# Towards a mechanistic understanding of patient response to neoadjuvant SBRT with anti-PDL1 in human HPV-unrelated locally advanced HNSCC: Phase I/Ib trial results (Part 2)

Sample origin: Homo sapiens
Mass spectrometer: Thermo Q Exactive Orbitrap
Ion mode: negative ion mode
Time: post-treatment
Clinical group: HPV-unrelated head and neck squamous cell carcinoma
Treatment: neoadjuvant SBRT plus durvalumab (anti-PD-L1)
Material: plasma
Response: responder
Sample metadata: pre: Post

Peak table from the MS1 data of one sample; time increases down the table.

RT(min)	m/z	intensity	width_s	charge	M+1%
3.78	202.987	1.5e5	1	-	-
3.78	192.911	1.4e5	1	-	-
3.78	128.958	1.3e5	2	-	-
3.78	174.953	1.2e5	2	-	-
3.78	132.867	1.1e5	2	-	-
3.78	101.932	1.1e5	2	-	-
3.78	816.577	1.1e5	3	1	44
3.78	100.003	1.0e5	2	-	-
3.78	99.924	9.0e4	2	-	-
3.78	286.912	8.5e4	1	-	-
3.78	115.002	8.2e4	2	-	-
3.78	201.112	8.2e4	3	-	-
3.78	540.331	7.9e4	4	1	26
3.78	159.938	7.5e4	2	-	-
3.78	288.908	7.5e4	1	-	-
3.78	135.970	6.9e4	1	-	-
3.78	290.776	6.7e4	2	-	-
3.78	84.008	6.3e4	2	-	-
3.78	288.998	5.9e4	3	-	-
3.78	855.659	5.6e4	3	1	53
3.78	840.576	5.6e4	2	1	44
3.78	844.607	5.4e4	2	1	42
3.78	114.018	5.3e4	3	-	-
3.78	143.070	5.3e4	27	-	-
3.78	818.589	5.0e4	2	1	48
3.78	142.974	4.9e4	1	-	-
3.78	145.922	4.8e4	2	-	-
3.78	761.582	4.5e4	3	1	58
3.78	98.938	4.3e4	2	-	-
3.78	171.019	3.6e4	9	-	-
3.78	810.530	3.5e4	3	1	53
3.78	842.590	3.5e4	2	-	-
3.78	500.278	3.4e4	3	-	-
3.78	151.039	3.0e4	4	-	-
3.78	720.897	3.0e4	2	2	72
3.78	733.550	2.8e4	2	-	-
3.78	131.016	2.7e4	5	-	-
3.78	843.660	2.7e4	2	-	-
3.78	742.537	2.6e4	2	-	-
3.78	340.000	2.5e4	8	-	-
3.78	138.018	2.5e4	8	-	-
3.78	512.299	2.4e4	2	-	-
3.78	221.081	2.4e4	2	-	-
3.78	146.960	2.4e4	3	-	-
3.78	554.346	2.1e4	2	-	-
3.78	154.964	2.0e4	2	-	-
3.78	141.984	2.0e4	6	-	-
3.78	245.103	1.9e4	3	-	-
3.78	776.544	1.9e4	2	-	-
3.78	98.905	1.8e4	14	-	-
3.78	788.544	1.7e4	2	-	-
3.78	158.911	1.8e5	2	-	-
3.78	160.910	1.6e5	2	1	16
3.78	125.899	1.3e5	3	-	-
3.78	165.018	1.3e5	3	-	-
3.78	132.899	1.2e5	2	-	-
3.78	295.807	1.1e5	3	-	-
3.78	241.144	1.1e5	2	-	-
3.78	277.874	1.0e5	1	-	-
3.78	199.896	9.1e4	1	-	-
3.78	253.809	9.0e4	3	-	-
3.78	354.852	8.8e4	1	-	-
3.78	137.891	8.2e4	2	-	-
3.78	212.926	8.2e4	1	-	-
3.78	142.981	7.2e4	4	-	-
3.78	215.128	6.1e4	2	-	-
3.78	240.160	5.7e4	3	-	-
3.78	217.002	5.6e4	1	-	-
3.78	171.946	5.5e4	1	-	-
3.78	157.086	5.4e4	20	-	-
3.78	352.856	5.3e4	1	-	-
3.78	201.892	5.2e4	1	-	-
3.78	156.942	5.0e4	6	-	-
3.78	172.993	4.9e4	2	-	-
3.78	229.144	4.7e4	4	-	-
3.78	281.249	4.3e4	6	-	-
3.78	248.973	4.2e4	2	-	-
3.78	315.181	3.9e4	2	-	-
3.78	299.802	3.8e4	3	-	-
3.78	526.351	3.3e4	3	-	-
3.78	290.993	2.7e4	2	-	-
3.78	199.097	2.6e4	6	-	-
3.78	552.331	2.4e4	2	-	-
3.78	257.139	2.2e4	5	-	-
3.78	155.070	2.1e4	7	-	-
3.78	231.087	2.0e4	3	-	-
3.78	183.102	1.8e4	4	-	-
3.78	243.123	1.6e4	4	-	-
3.79	255.233	1.6e5	9	1	17
3.79	155.001	1.3e5	6	-	-
3.79	242.176	1.2e5	3	-	-
3.79	215.009	1.1e5	12	1	22
3.79	180.940	1.0e5	2	-	-
3.79	243.160	8.2e4	2	-	-
3.79	171.102	7.9e4	10	-	-
3.79	290.903	7.0e4	4	-	-
3.79	346.993	6.1e4	16	-	-
3.79	292.900	5.4e4	3	-	-
3.79	240.907	5.3e4	5	-	-
3.79	131.070	4.9e4	6	-	-
3.79	127.896	4.9e4	3	-	-
3.79	203.092	4.3e4	8	-	-
3.79	341.999	4.2e4	4	-	-
3.79	73.028	3.7e4	5	-	-
3.79	89.940	3.5e4	3	-	-
3.79	354.993	3.3e4	4	-	-
3.79	237.915	3.1e4	4	-	-
3.79	214.922	3.1e4	2	-	-
3.79	316.890	2.9e4	11	-	-
3.79	190.842	2.8e4	10	-	-
3.79	317.922	2.7e4	3	-	-
3.79	98.974	2.7e4	4	-	-
3.79	245.139	2.3e4	5	-	-
3.79	253.217	2.0e4	3	-	-
3.79	217.108	1.9e4	8	-	-
3.80	348.997	1.1e5	6	-	-
3.80	213.089	8.5e4	3	-	-
3.80	352.997	6.6e4	4	-	-
3.80	123.968	6.3e4	2	-	-
3.80	252.100	5.0e4	2	-	-
3.80	124.965	4.5e4	2	-	-
3.80	273.171	3.4e4	5	-	-
3.80	130.086	3.3e4	4	-	-
3.80	185.117	3.2e4	6	-	-
3.80	351.997	3.1e4	6	-	-
3.80	257.176	2.7e4	4	-	-
3.80	110.071	2.6e4	4	-	-
3.80	156.996	2.5e4	3	-	-
3.80	269.176	2.4e4	1	-	-
3.80	221.121	2.3e4	12	-	-
3.80	359.171	2.2e4	5	-	-
3.80	199.133	2.1e4	5	-	-
3.80	138.969	1.9e4	1	-	-
3.80	229.108	1.9e4	8	-	-
3.80	91.938	1.7e4	2	-	-
3.80	283.191	9.5e4	2	-	-
3.80	282.207	7.9e4	2	-	-
3.80	112.936	7.7e4	8	-	-
3.80	225.089	6.2e4	3	-	-
3.80	172.997	4.0e4	5	-	-
3.80	215.165	2.7e4	5	-	-
3.80	356.993	2.0e4	3	-	-
3.81	123.055	1.9e5	27	-	-
3.81	108.055	1.8e5	3	-	-
3.81	171.067	1.7e5	7	-	-
3.81	150.066	1.5e5	3	-	-
3.81	161.082	1.5e5	3	-	-
3.81	146.071	1.5e5	7	-	-
3.81	186.078	1.4e5	7	-	-
3.81	148.062	1.4e5	2	-	-
3.81	134.071	1.3e5	3	-	-
3.81	138.066	1.3e5	7	-	-
3.81	144.055	1.2e5	9	-	-
3.81	162.077	1.1e5	2	-	-
3.81	200.093	9.8e4	3	-	-
3.81	172.062	9.7e4	9	-	-
3.81	177.077	8.5e4	3	-	-
3.81	162.066	8.2e4	3	-	-
3.81	198.078	8.2e4	7	-	-
3.81	188.093	7.5e4	2	-	-
3.81	174.078	7.4e4	3	-	-
3.81	189.077	7.0e4	3	-	-
3.81	149.082	6.8e4	3	-	-
3.81	165.077	6.7e4	3	-	-
3.81	201.089	6.5e4	3	-	-
3.81	81.044	6.5e4	7	-	-
3.81	215.104	6.4e4	3	-	-
3.81	227.105	5.9e4	3	-	-
3.81	94.040	5.7e4	2	-	-
3.81	175.098	5.0e4	2	-	-
3.81	80.024	4.9e4	5	-	-
3.81	183.067	4.9e4	8	-	-
3.81	216.088	4.9e4	3	-	-
3.81	156.056	4.5e4	4	-	-
3.81	164.082	4.4e4	4	-	-
3.81	158.071	4.1e4	7	-	-
3.81	266.116	4.1e4	2	-	-
3.81	176.093	3.7e4	2	-	-
3.81	191.093	3.7e4	3	-	-
3.81	240.100	3.6e4	3	-	-
3.81	214.109	3.5e4	8	-	-
3.81	93.044	3.5e4	8	-	-
3.81	204.088	3.4e4	3	-	-
3.81	230.104	3.3e4	3	-	-
3.81	202.109	3.1e4	3	-	-
3.81	166.061	3.0e4	2	-	-
3.81	152.082	2.9e4	3	-	-
3.81	122.071	2.6e4	9	-	-
3.81	176.082	2.6e4	5	-	-
3.81	219.087	2.4e4	6	-	-
3.81	111.055	2.3e4	3	-	-
3.81	169.051	2.0e4	8	-	-
3.81	202.945	1.6e4	3	-	-
3.81	526.315	5.1e4	4	-	-
3.81	285.989	4.8e4	6	-	-
3.81	376.226	4.8e4	5	-	-
3.81	158.889	4.1e4	2	-	-
3.81	143.107	4.1e4	4	-	-
3.81	229.180	2.5e4	4	-	-
3.81	169.086	2.3e4	12	-	-
